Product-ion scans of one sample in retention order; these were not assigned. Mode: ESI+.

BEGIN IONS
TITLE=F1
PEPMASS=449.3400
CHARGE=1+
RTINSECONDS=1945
149.0229 47
231.9849 32
232.9799 34
250.9920 36
288.0430 22
289.0471 100
292.9991 24
307.0565 38
318.9870 22
347.7083 18
END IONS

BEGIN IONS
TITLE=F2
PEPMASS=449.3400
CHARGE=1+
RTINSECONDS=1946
141.1726 100
290.1590 76
291.1132 87
292.9214 26
309.1889 50
367.1101 41
389.2662 52
390.0692 32
431.2001 83
433.0533 28
END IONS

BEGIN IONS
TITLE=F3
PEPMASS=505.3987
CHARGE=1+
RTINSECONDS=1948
386.7448 13
389.0998 13
422.9197 17
445.1479 23
446.2035 19
447.2005 31
487.4270 70
488.3787 23
497.1308 26
505.4054 100
END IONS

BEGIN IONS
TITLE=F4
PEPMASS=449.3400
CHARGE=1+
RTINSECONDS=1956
149.0230 54
150.0260 28
186.1200 18
231.9827 37
232.9837 38
288.0465 21
289.0473 100
293.0044 32
307.0575 38
318.9836 36
END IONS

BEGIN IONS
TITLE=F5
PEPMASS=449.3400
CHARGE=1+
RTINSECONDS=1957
141.1195 68
289.2050 59
290.2534 100
291.2333 98
308.3858 44
309.2689 35
367.0757 30
389.0966 43
390.1421 32
431.3923 63
END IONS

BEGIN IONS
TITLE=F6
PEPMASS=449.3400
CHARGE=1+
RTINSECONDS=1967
149.0226 43
150.0259 26
231.9819 19
232.9845 38
249.9914 25
288.0436 39
289.0462 100
293.0051 29
307.0574 30
318.9839 21
END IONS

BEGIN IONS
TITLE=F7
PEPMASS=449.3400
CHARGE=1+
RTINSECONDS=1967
141.1377 100
142.1354 57
289.1749 37
290.2333 80
291.1781 72
308.2969 24
366.9828 35
389.1864 59
391.1123 35
431.3523 35
END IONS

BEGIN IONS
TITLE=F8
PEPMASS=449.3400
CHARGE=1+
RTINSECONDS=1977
149.0229 55
150.0263 49
191.1813 24
231.9824 52
232.9822 36
250.9926 38
288.0449 29
289.0460 100
306.0559 27
307.0587 93
END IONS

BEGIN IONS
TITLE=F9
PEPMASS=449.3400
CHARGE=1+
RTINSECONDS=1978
85.1223 12
141.1802 27
142.1684 18
289.1826 11
290.2206 32
291.2443 29
391.1469 11
393.1113 14
431.3667 19
449.3429 100
END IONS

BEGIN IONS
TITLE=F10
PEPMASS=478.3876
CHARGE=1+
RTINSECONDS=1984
393.0911 16
397.1523 33
411.0629 28
418.0787 33
419.1136 47
419.8909 38
421.1386 16
460.3617 100
461.2960 64
478.3827 82
END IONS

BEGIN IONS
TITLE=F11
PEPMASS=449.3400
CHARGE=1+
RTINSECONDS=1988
149.0234 66
150.0264 49
231.9826 32
232.9828 44
249.9930 28
288.0446 38
289.0450 100
293.0004 26
307.0569 64
318.9851 42
END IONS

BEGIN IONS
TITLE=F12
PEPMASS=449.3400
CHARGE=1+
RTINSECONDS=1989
85.1114 29
99.1150 33
142.1830 57
290.1719 68
291.2283 100
309.1974 46
366.9766 33
389.1794 43
391.0577 34
431.1943 66
END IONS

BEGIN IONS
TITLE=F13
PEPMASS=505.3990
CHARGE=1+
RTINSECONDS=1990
386.9602 10
388.8890 14
422.9620 17
445.2629 21
446.2662 9
447.1708 25
487.4073 50
488.2928 19
496.8818 21
505.3941 100
END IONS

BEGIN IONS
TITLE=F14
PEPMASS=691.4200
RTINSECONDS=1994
133.0856 5
301.1407 10
311.1855 4
357.1446 3
413.2650 30
673.4989 100
691.4223 10
END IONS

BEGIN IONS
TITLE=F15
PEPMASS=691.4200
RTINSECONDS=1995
301.1021 23
413.2692 100
631.4606 4
673.5681 20
674.5132 5
END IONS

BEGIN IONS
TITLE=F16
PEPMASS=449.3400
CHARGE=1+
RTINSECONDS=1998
149.0234 68
150.0261 42
231.9808 41
232.1493 26
232.9837 58
250.9926 49
288.0416 38
289.0464 100
307.0592 41
386.7032 24
END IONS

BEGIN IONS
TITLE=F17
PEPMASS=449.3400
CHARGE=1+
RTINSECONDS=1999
289.2342 46
290.2095 96
291.1852 100
309.2950 36
334.0722 34
389.2951 69
390.1960 36
391.2201 54
393.1232 42
431.2599 74
END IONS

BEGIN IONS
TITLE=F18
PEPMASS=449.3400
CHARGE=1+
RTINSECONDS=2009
103.8976 20
132.9878 21
149.0238 69
231.9810 36
232.9826 49
288.0355 25
289.0463 100
307.0571 63
337.2372 25
427.3059 22
END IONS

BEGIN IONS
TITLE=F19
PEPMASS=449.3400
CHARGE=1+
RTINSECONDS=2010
141.1153 96
285.0669 21
289.2115 30
290.2280 58
291.2217 100
308.2375 24
309.2607 33
389.1978 33
391.0479 41
431.3681 47
END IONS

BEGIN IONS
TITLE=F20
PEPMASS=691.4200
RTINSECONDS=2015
195.1012 4
301.1413 11
329.2430 3
413.2656 25
673.4984 100
691.4288 14
END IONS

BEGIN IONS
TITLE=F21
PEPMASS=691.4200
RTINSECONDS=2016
301.1239 24
413.2676 100
672.9981 4
673.6385 19
674.5422 5
END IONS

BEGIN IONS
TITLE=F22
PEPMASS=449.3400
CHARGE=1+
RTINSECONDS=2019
149.0241 56
150.0264 46
151.0270 22
231.9819 44
232.9843 40
249.9926 27
288.0445 25
289.0459 100
307.0557 63
337.1704 18
END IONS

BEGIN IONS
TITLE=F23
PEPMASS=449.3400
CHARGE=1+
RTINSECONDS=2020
141.1005 89
142.1750 64
289.2262 37
290.1518 59
291.1672 100
309.2892 32
367.0287 31
389.1628 43
393.1044 37
431.2036 55
END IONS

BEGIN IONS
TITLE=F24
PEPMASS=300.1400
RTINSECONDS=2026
240.1037 48
282.0806 100
283.1870 22
END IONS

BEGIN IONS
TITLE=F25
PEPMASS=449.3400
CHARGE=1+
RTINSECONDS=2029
149.0226 72
150.0263 47
184.8723 20
231.9812 31
232.9848 44
289.0463 100
293.0057 39
307.0580 49
337.2346 29
392.3256 20
END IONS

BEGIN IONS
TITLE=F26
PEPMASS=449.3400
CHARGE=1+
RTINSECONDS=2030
141.1188 89
142.1616 74
289.1184 38
290.1350 85
291.1218 100
308.3275 31
309.2557 37
389.2375 59
391.0217 37
431.3083 94
END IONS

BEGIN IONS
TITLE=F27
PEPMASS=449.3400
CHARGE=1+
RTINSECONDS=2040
149.0230 100
150.0260 81
169.1147 40
231.9835 51
232.9839 89
289.0457 94
293.0066 72
307.0559 80
377.2982 40
426.8251 41
END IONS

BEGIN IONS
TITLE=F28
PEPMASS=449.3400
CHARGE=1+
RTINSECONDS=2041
84.9459 41
141.1189 72
142.1877 40
289.2796 34
290.1576 56
291.1901 100
367.0088 54
389.1138 39
431.3321 58
433.1409 22
END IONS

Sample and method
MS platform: LTQ Velos ETD
Sample: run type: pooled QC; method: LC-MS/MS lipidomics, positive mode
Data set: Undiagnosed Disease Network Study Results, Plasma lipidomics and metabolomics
